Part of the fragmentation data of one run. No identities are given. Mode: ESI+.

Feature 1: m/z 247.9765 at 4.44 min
97.9398 (44), 121.0454 (35), 129.0429 (48), 133.0546 (33), 133.9423 (41), 134.0529 (44), 149.0453 (30), 151.9783 (45), 156.0487 (30), 160.0055 (43), 162.0930 (44), 166.0725 (44), 182.9065 (67), 186.0204 (32), 191.0789 (100), 196.0272 (38), 205.0452 (29), 205.0851 (42), 206.1325 (45), 206.9877 (33), 214.0450 (23), 216.0267 (46), 217.9881 (43), 221.9850 (30), 233.0685 (55), 233.9743 (31), 239.0828 (45), 241.0070 (48)

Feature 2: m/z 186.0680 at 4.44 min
96.9731 (23), 97.9693 (43), 101.9679 (5), 114.9487 (46), 116.9719 (21), 138.9615 (38), 141.9476 (46), 169.0766 (100), 171.1012 (29), 174.1108 (13)

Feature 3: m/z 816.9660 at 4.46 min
213.1005 (100), 214.1039 (13), 231.1135 (4), 238.0948 (64), 239.0974 (10), 420.1158 (97), 421.1194 (20), 422.1153 (7)

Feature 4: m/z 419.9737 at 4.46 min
121.0451 (5), 148.8224 (6), 149.0403 (6), 155.0062 (6), 160.0092 (6), 160.0759 (6), 177.9952 (5), 186.1779 (5), 191.1201 (6), 205.0052 (5), 212.8150 (7), 213.1004 (81), 214.1043 (5), 217.1572 (7), 219.0766 (7), 229.0653 (6), 238.0611 (5), 238.0958 (100), 239.0994 (20), 244.0866 (10), 261.0583 (6), 294.0316 (6), 313.0345 (6), 315.0812 (5), 324.0529 (8), 324.0816 (5), 341.2466 (6), 394.8929 (5)

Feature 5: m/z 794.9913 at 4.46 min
121.0451 (6), 148.0751 (3), 148.9268 (4), 149.0400 (37), 150.0409 (5), 191.0761 (3), 191.1175 (100), 192.1200 (21), 233.0738 (32), 234.0749 (3), 235.0723 (3), 243.0691 (4), 250.1007 (43), 251.0989 (13), 252.0934 (4), 276.0760 (5), 398.1315 (90), 399.1353 (27), 400.1378 (3)

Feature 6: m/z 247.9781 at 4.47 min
96.9241 (61), 117.0537 (53), 121.0453 (66), 129.0267 (43), 132.0738 (41), 133.0546 (41), 147.0649 (55), 149.0389 (48), 150.0461 (39), 152.9490 (45), 159.0665 (47), 160.0041 (46), 160.0741 (61), 175.9724 (39), 177.9926 (43), 194.9832 (51), 197.9850 (43), 200.9477 (40), 201.9986 (53), 204.0688 (42), 206.9791 (100), 212.0347 (39), 217.0106 (49), 217.9792 (43), 221.0134 (60), 233.0739 (43), 233.9681 (41), 235.1264 (46)

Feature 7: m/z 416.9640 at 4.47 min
120.1051 (11), 121.0461 (10), 131.9595 (12), 141.9997 (16), 148.0222 (9), 148.0706 (9), 149.0441 (25), 160.0394 (13), 160.0746 (14), 178.0216 (9), 191.1203 (9), 195.8234 (9), 213.0998 (94), 216.1131 (31), 217.1121 (11), 220.9720 (10), 226.9616 (9), 230.2507 (9), 233.0693 (18), 235.0889 (14), 238.0942 (100), 244.0927 (23), 250.1022 (19), 253.0113 (12), 256.1041 (11), 305.0539 (11), 306.0639 (12), 377.8024 (15)

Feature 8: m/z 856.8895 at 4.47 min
127.0741 (17), 149.0338 (20), 150.0754 (16), 156.9500 (19), 245.7481 (17), 251.1027 (18), 271.0730 (20), 278.0349 (100), 279.0389 (41), 280.0324 (76), 282.0445 (17), 295.1248 (18), 296.0439 (32), 298.0406 (21), 312.0140 (21), 314.0158 (25), 338.0006 (18), 420.1110 (27), 421.1128 (26), 424.3250 (18), 436.1147 (21), 437.0795 (17), 442.0939 (17), 459.9610 (17), 460.0526 (92), 461.0522 (50), 462.0613 (45), 855.1794 (37)

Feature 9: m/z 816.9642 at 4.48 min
119.0733 (9), 159.8076 (9), 167.9085 (7), 174.0159 (8), 192.1171 (8), 196.9778 (9), 213.0616 (14), 213.0986 (100), 213.1371 (10), 213.1894 (8), 214.1037 (15), 238.0953 (59), 239.0944 (10), 375.2298 (9), 378.0223 (8), 388.9624 (8), 401.1101 (9), 420.0305 (10), 420.1110 (80), 421.1166 (20), 421.1611 (9), 422.1106 (11), 423.1064 (8), 437.1162 (8), 442.0808 (8), 442.1083 (8), 492.0359 (10), 775.3024 (8)

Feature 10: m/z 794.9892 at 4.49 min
105.0464 (7), 121.0490 (8), 123.1404 (8), 148.0753 (6), 149.0390 (31), 150.0410 (8), 175.0966 (7), 190.8503 (8), 191.1177 (100), 192.1169 (12), 213.0951 (7), 233.0716 (20), 250.0995 (33), 251.0645 (7), 251.1044 (29), 252.0999 (7), 276.0848 (14), 288.9343 (8), 356.1333 (7), 382.2248 (6), 394.8962 (8), 398.1364 (87), 399.1327 (19), 400.1202 (10), 443.0952 (8), 566.0497 (6), 586.0061 (6), 781.4103 (8)

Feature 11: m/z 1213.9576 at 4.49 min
210.0192 (36), 213.1006 (90), 231.1088 (42), 238.0997 (73), 420.1133 (100), 422.1120 (61), 442.1000 (37), 443.0952 (35), 459.0643 (33), 482.1485 (34), 515.1882 (38), 547.0859 (34), 604.3447 (43), 643.9687 (36), 644.0495 (36), 651.9683 (43), 685.8824 (30), 692.2929 (37), 806.3074 (56), 833.1855 (36), 861.1818 (32), 874.1260 (31), 982.7411 (37), 985.7062 (35), 997.5388 (48), 1019.2607 (34), 1030.2445 (45), 1145.9464 (31)

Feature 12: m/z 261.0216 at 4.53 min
107.9713 (39), 121.0469 (60), 129.8870 (28), 136.9252 (26), 141.9473 (50), 149.0432 (57), 160.0089 (100), 175.9140 (29), 179.9599 (21), 219.0910 (45), 228.1021 (27), 230.9306 (30), 243.0532 (15), 245.0057 (16)

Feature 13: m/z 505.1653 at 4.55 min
132.0804 (91), 137.9516 (98), 142.0919 (96), 151.1033 (74), 155.0703 (70), 196.1546 (64), 213.1021 (96), 227.1201 (51), 235.9598 (72), 251.9071 (45), 262.7907 (55), 273.0356 (51), 277.0492 (100), 294.3622 (55), 333.1800 (66), 347.0574 (72), 364.7747 (70), 371.1120 (57), 371.2500 (87), 384.8282 (77), 390.7581 (47), 392.0890 (64), 404.0650 (45), 424.3037 (96), 456.3093 (85), 463.2526 (62), 483.1969 (57), 486.3133 (49)

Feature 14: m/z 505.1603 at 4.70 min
136.0788 (100), 149.0966 (78), 174.8939 (63), 250.1713 (54), 264.1476 (54), 275.1642 (39), 279.0970 (83), 280.1853 (49), 286.9094 (69), 295.0729 (56), 296.1885 (19), 302.8777 (68), 303.0786 (58), 325.0921 (41), 337.2028 (63), 343.0904 (34), 354.1079 (71), 354.1791 (14), 362.1301 (73), 362.8653 (51), 375.8777 (56), 404.0331 (64), 410.8666 (63), 420.1772 (66), 449.8278 (66), 457.4239 (32), 503.1346 (47), 503.3153 (68)

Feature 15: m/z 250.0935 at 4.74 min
121.0291 (79), 133.1004 (100), 135.9837 (74), 140.9202 (60), 149.0611 (85), 160.9924 (25), 163.0368 (68), 192.0759 (62), 197.1065 (64), 198.9297 (72), 208.2579 (85), 221.0369 (57), 222.0915 (64)

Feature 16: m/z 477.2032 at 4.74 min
115.1535 (19), 156.9823 (19), 161.9762 (11), 173.0800 (11), 190.1691 (12), 207.1106 (12), 230.9063 (21), 249.1636 (19), 250.1779 (100), 251.1688 (5), 276.0500 (14), 308.0435 (16), 308.8929 (16), 341.2390 (20), 346.8798 (16), 357.1484 (14), 378.3323 (18), 391.9515 (14), 398.0113 (9), 401.0307 (19), 452.1444 (10), 475.3295 (10)

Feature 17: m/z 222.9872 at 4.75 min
98.0047 (44), 101.9417 (40), 110.9762 (35), 119.0017 (43), 126.9596 (50), 134.9414 (27), 146.9827 (41), 162.9707 (38), 163.0215 (29), 188.9935 (39), 190.9962 (100), 207.0298 (36), 221.1730 (14)

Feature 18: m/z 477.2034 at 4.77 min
107.0489 (8), 135.0037 (12), 157.9062 (10), 201.9248 (8), 202.9244 (10), 217.8615 (10), 220.9244 (10), 221.1463 (8), 222.1122 (14), 243.0595 (11), 247.7894 (12), 250.0785 (14), 250.1772 (100), 251.1776 (18), 252.0748 (6), 252.1158 (5), 252.1917 (11), 257.0124 (9), 340.2139 (5), 347.2023 (8), 368.8804 (8), 377.1949 (10), 407.1437 (8), 418.3763 (9), 431.9181 (11), 475.2295 (8)

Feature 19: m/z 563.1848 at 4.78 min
133.9766 (59), 140.0167 (23), 194.0475 (91), 209.7519 (33), 250.1729 (45), 258.8599 (30), 260.9069 (56), 282.8503 (42), 289.8452 (63), 302.8433 (39), 330.9715 (36), 339.0915 (52), 339.8836 (78), 341.9856 (8), 399.1794 (52), 401.2059 (77), 403.1297 (63), 414.4692 (41), 417.4933 (39), 458.4336 (16), 487.3061 (42), 501.7966 (100), 505.3114 (56), 517.2187 (61), 528.2990 (72), 553.3559 (81), 559.6049 (48), 561.3483 (42)

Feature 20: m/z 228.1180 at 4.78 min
95.0849 (56), 105.0722 (58), 109.1033 (100), 115.0083 (44), 137.1163 (9), 137.8845 (23), 139.0621 (13), 149.1306 (21), 164.9788 (41), 169.0840 (50), 174.9808 (49), 183.9601 (37), 211.1138 (48)

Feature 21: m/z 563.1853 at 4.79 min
107.9671 (63), 132.0576 (100), 173.0825 (62), 220.9391 (50), 247.9115 (63), 250.0690 (37), 283.0209 (54), 314.8642 (47), 318.1820 (50), 322.0456 (47), 329.1815 (54), 331.2020 (74), 344.8734 (41), 349.9034 (50), 353.9432 (66), 365.0942 (53), 376.1749 (57), 446.1714 (54), 449.0684 (40), 455.7060 (47), 461.1733 (59), 467.2753 (40), 484.1346 (63), 510.0736 (54), 530.6986 (44), 541.7872 (49), 559.8777 (38), 561.1594 (78)

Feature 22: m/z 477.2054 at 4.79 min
109.0431 (11), 139.0668 (6), 141.0169 (10), 181.9841 (9), 213.0993 (6), 214.0912 (10), 217.2596 (11), 224.7747 (9), 225.0941 (12), 241.1116 (11), 249.1445 (7), 250.1763 (100), 251.1810 (23), 252.1821 (13), 256.9357 (13), 257.9288 (9), 267.1026 (8), 287.7042 (9), 347.1539 (14), 351.1256 (8), 351.8868 (9), 357.0992 (13), 371.7757 (7), 373.8008 (7), 393.0395 (16), 406.1602 (11), 435.2292 (8), 459.1837 (8)

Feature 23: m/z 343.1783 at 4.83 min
101.9487 (10), 165.1681 (8), 183.1713 (15), 184.1735 (10), 200.0034 (16), 221.9313 (13), 237.0864 (10), 240.1053 (13), 240.2294 (100), 241.2346 (24), 247.1225 (4), 258.1527 (12), 274.1452 (11), 341.2168 (7)

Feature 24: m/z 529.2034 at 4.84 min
123.1151 (92), 128.0675 (69), 128.9497 (86), 135.0014 (86), 163.9860 (63), 216.7642 (65), 225.1211 (63), 240.1917 (86), 246.0256 (57), 250.1919 (86), 282.8771 (65), 304.1782 (73), 318.8500 (63), 321.0893 (73), 322.8320 (67), 337.1519 (71), 342.2433 (57), 343.2677 (88), 386.8380 (84), 396.1115 (65), 416.8308 (67), 429.8615 (57), 445.0289 (67), 456.1864 (100), 479.3385 (80), 482.3861 (92), 483.3426 (82), 484.3616 (94)

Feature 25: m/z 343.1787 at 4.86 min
109.0951 (17), 151.0741 (5), 163.0748 (12), 183.1747 (22), 185.1011 (4), 216.2488 (13), 222.8900 (15), 240.1978 (16), 240.2331 (100), 241.2329 (41), 242.1203 (5), 244.1219 (19), 254.1393 (10), 255.2350 (14), 262.0848 (13), 264.1284 (19), 282.0475 (13), 329.1745 (10)

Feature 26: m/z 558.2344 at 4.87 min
199.0925 (87), 253.8252 (10), 256.0815 (83), 284.1237 (69), 306.8848 (10), 330.7869 (10), 330.9426 (56), 338.8533 (81), 344.9992 (100), 355.0901 (100), 374.3053 (67), 409.2025 (38), 427.3144 (29), 468.9592 (54), 469.8605 (62)

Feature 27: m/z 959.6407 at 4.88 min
107.9673 (100), 135.0015 (37), 159.0915 (45), 186.1018 (33), 187.0587 (41), 251.1784 (31), 265.1290 (32), 266.1508 (37), 267.1908 (32), 298.9114 (34), 330.9102 (34), 331.1818 (33), 354.9179 (35), 365.2924 (57), 448.9804 (41), 461.8023 (42), 497.3270 (31), 513.7668 (31), 514.8997 (36), 526.2383 (40), 527.7147 (33), 555.8827 (46), 577.3475 (50), 590.7282 (30), 644.2372 (32), 644.6768 (36), 680.7743 (29), 706.7112 (36)

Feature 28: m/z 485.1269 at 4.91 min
167.9113 (100), 174.9836 (53), 295.1485 (57), 332.8282 (79), 352.0515 (96), 360.2091 (38), 368.8921 (72), 398.1305 (66), 406.9110 (92), 415.0531 (74)

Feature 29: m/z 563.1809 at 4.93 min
208.8844 (65), 219.9137 (96), 226.9583 (87), 227.1232 (96), 250.1729 (87), 275.9539 (42), 281.1690 (67), 295.2030 (58), 300.8376 (65), 301.0621 (65), 328.9144 (73), 347.3468 (65), 354.9287 (90), 361.3846 (25), 368.9911 (52), 369.8365 (71), 392.9094 (40), 399.4775 (71), 399.8674 (44), 507.3624 (42), 511.8327 (75), 516.2820 (100), 519.7156 (54), 560.3536 (83), 560.6834 (60), 561.3057 (27), 561.3622 (65)

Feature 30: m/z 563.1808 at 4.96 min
135.0822 (33), 149.0382 (12), 188.9139 (30), 199.0866 (43), 279.9620 (17), 297.3678 (51), 310.2581 (32), 319.0059 (31), 331.1920 (33), 355.0746 (21), 367.1198 (25), 369.3196 (5), 393.0865 (16), 398.8489 (45), 446.8565 (22), 448.6632 (28), 474.4309 (20), 475.0207 (13), 478.1272 (34), 509.0579 (28), 561.2332 (34), 561.3632 (100)

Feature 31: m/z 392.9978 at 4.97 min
105.0667 (5), 123.0608 (4), 137.0442 (4), 145.0992 (6), 155.0504 (6), 155.9687 (4), 163.0135 (7), 185.8326 (5), 205.0759 (7), 226.9819 (4), 236.2868 (5), 253.9516 (5), 286.2036 (4), 295.0145 (4), 296.0957 (6), 296.9731 (5), 331.9529 (5), 334.2486 (5), 337.0679 (100), 337.9557 (5), 338.0721 (18), 339.0722 (4), 352.0919 (38), 353.1011 (7), 354.1033 (7), 354.9844 (5), 355.0812 (4), 356.0765 (6)

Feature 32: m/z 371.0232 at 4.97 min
121.0637 (16), 135.0442 (21), 147.0454 (16), 149.0598 (18), 159.0429 (33), 162.0341 (17), 177.0542 (19), 185.0574 (32), 187.0758 (23), 195.0654 (51), 197.0566 (21), 208.0754 (14), 209.0782 (18), 213.0567 (14), 225.0560 (14), 227.0677 (18), 237.0590 (14), 254.0601 (22), 255.0609 (34), 267.0637 (18), 269.0756 (19), 283.0569 (18), 287.0919 (20), 297.0733 (16), 298.0805 (29), 315.0818 (41), 330.1110 (100), 331.1094 (29)

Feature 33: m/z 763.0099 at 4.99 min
337.0686 (30), 338.0685 (6), 352.0911 (100), 353.0928 (21), 354.0984 (4), 370.0979 (4), 393.1279 (10)

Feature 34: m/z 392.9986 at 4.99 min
337.0677 (100), 338.0688 (17), 351.0863 (3), 352.0901 (35), 353.0914 (8)

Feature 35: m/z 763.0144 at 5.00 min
337.0676 (29), 338.0683 (8), 352.0914 (100), 353.0953 (23), 393.1299 (9)

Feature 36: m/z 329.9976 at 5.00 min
109.0660 (39), 115.0552 (42), 120.8630 (38), 123.9589 (49), 144.1061 (40), 153.0681 (64), 155.0675 (39), 158.9407 (39), 161.0731 (35), 163.0366 (45), 169.0611 (78), 182.0592 (39), 185.0512 (64), 195.0678 (100), 197.0533 (38), 213.0462 (42), 233.0067 (36), 237.0648 (38), 239.0762 (39), 240.0342 (39), 241.0498 (45), 246.0723 (46), 255.0618 (39), 281.0388 (42), 283.0645 (42), 285.0674 (38), 287.0833 (55), 316.0803 (49)

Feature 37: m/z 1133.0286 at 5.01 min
337.0668 (12), 352.0909 (100), 353.0942 (25), 354.0942 (4), 393.1301 (50), 394.1347 (16)

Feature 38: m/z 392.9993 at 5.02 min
337.0681 (100), 338.0701 (19), 339.0689 (4), 352.0912 (25), 353.0930 (7)

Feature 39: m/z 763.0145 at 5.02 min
337.0687 (36), 338.0722 (6), 352.0921 (100), 353.0961 (20), 354.0979 (3), 393.1304 (9)

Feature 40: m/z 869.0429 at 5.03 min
352.0906 (11), 499.1951 (100), 500.1981 (29), 501.1978 (6)

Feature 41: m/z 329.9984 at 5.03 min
133.1694 (30), 147.0448 (46), 163.0319 (31), 169.0625 (62), 170.0577 (35), 183.0701 (34), 183.0850 (32), 195.0654 (53), 197.0534 (38), 200.0852 (29), 213.0558 (82), 227.0733 (39), 237.0603 (38), 240.0407 (32), 241.0810 (50), 253.8095 (29), 254.0542 (42), 254.0950 (30), 255.0614 (50), 267.0648 (45), 268.0710 (41), 269.0767 (31), 270.0777 (31), 283.0580 (100), 283.0949 (35), 285.0785 (51), 287.0933 (40), 300.0736 (34)

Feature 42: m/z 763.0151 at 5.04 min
337.0687 (41), 338.0713 (8), 352.0924 (100), 353.0946 (17), 393.1292 (7)

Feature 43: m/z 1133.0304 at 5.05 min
337.0686 (11), 352.0912 (100), 353.0943 (15), 393.1302 (40), 394.1350 (9)

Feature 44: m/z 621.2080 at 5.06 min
145.1666 (51), 151.0754 (100), 163.2096 (49), 240.8770 (49), 250.1290 (47), 271.1482 (49), 278.1272 (43), 315.0799 (44), 331.1962 (55), 333.1404 (64), 337.0616 (44), 352.0868 (71), 375.0836 (43), 384.2159 (53), 423.1365 (50), 435.9481 (51), 486.1646 (59), 488.3305 (48), 490.7833 (43), 498.0765 (51), 515.1563 (57), 517.1419 (45), 531.1301 (43), 532.1534 (47), 533.1088 (58), 551.1204 (51), 556.2203 (53), 612.2628 (49)

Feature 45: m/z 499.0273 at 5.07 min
108.0521 (8), 135.0422 (8), 151.0155 (12), 151.0761 (100), 152.0785 (28), 224.9989 (8), 243.0132 (11), 261.0743 (9), 269.0620 (19), 287.0982 (11), 288.1064 (13), 305.0920 (8), 307.3628 (8), 329.0303 (8), 375.8589 (8), 383.7793 (8), 391.0854 (8), 407.0476 (8), 413.6798 (9), 419.1194 (13), 421.3863 (12), 440.1429 (13), 449.8918 (9), 466.1623 (8), 469.1523 (16), 484.1707 (19), 485.1685 (9), 488.1680 (11)

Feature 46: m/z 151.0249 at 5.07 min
106.0403 (30), 107.0531 (100), 135.0429 (38)

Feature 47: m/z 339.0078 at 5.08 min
107.0510 (33), 108.0604 (49), 146.0697 (41), 151.0253 (29), 151.0753 (100), 171.9064 (34), 185.0769 (42), 187.1376 (13), 187.7780 (18), 223.0477 (33), 225.0407 (30), 235.0622 (35), 240.9667 (22), 245.0714 (35), 246.0694 (15), 251.0364 (17), 266.0112 (22), 270.0156 (32), 273.7699 (4), 287.0703 (34), 290.0827 (26), 314.0599 (27), 317.0580 (16), 329.0375 (26)

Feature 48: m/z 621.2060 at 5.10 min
151.0844 (100), 182.9387 (51), 197.1262 (61), 227.0936 (69), 301.8434 (52), 313.1824 (49), 337.0650 (55), 338.0701 (61), 351.0851 (55), 354.1010 (54), 380.3055 (61), 386.0520 (51), 463.2406 (66), 471.7610 (54), 474.1373 (51), 516.1832 (49), 520.0612 (51), 529.0043 (82), 534.1837 (61), 535.1606 (54), 539.1137 (60), 551.5742 (72), 552.1726 (66), 561.1838 (64), 563.3547 (57), 569.3130 (64), 577.3524 (84), 578.1896 (58)

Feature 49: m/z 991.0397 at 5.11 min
227.9521 (11), 280.2857 (9), 349.7923 (9), 359.2618 (11), 440.1848 (12), 460.2000 (9), 497.4729 (13), 499.1978 (19), 499.2368 (10), 500.2069 (9), 501.1865 (11), 514.6741 (13), 515.1659 (100), 516.1706 (75), 516.2285 (9), 517.1542 (46), 519.1583 (14), 519.2990 (15), 529.2691 (10), 530.1127 (10), 537.8252 (15), 540.2280 (12), 578.1418 (16), 586.1611 (10), 690.1329 (12), 705.0510 (10), 785.0430 (10), 919.7279 (15)

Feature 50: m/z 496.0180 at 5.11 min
107.0490 (17), 118.0419 (15), 135.0435 (14), 149.9218 (25), 151.0742 (100), 161.0304 (19), 246.0323 (21), 251.0365 (18), 262.0646 (21), 267.0412 (22), 270.7946 (17), 283.1251 (14), 287.0989 (43), 299.8860 (18), 329.7853 (17), 351.1224 (15), 355.2030 (18), 365.0910 (17), 396.8926 (20), 397.7813 (22), 419.1261 (17), 430.4184 (16), 437.2321 (17), 469.1537 (32), 477.5671 (17), 483.2861 (16), 484.1701 (22), 485.1650 (16)

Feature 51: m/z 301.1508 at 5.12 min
105.0705 (49), 107.0851 (72), 117.0693 (19), 119.0853 (80), 121.1011 (43), 129.0665 (33), 131.0855 (34), 133.0997 (71), 134.1055 (25), 135.1158 (42), 145.1021 (74), 147.1169 (59), 149.1327 (22), 151.0745 (22), 157.1010 (20), 158.1071 (27), 159.1160 (53), 161.1343 (36), 163.1461 (20), 173.1319 (52), 175.1459 (93), 176.1472 (21), 187.1479 (40), 189.1638 (100), 190.1722 (25), 201.1664 (74), 214.1752 (19), 283.2415 (64)

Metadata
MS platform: maXis
Preparation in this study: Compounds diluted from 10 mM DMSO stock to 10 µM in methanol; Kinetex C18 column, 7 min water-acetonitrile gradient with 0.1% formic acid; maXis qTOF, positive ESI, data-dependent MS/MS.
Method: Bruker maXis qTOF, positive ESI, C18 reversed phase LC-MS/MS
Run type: standard
Material: natural product library compound MLS000697724
Title: NIH Natural Products Library
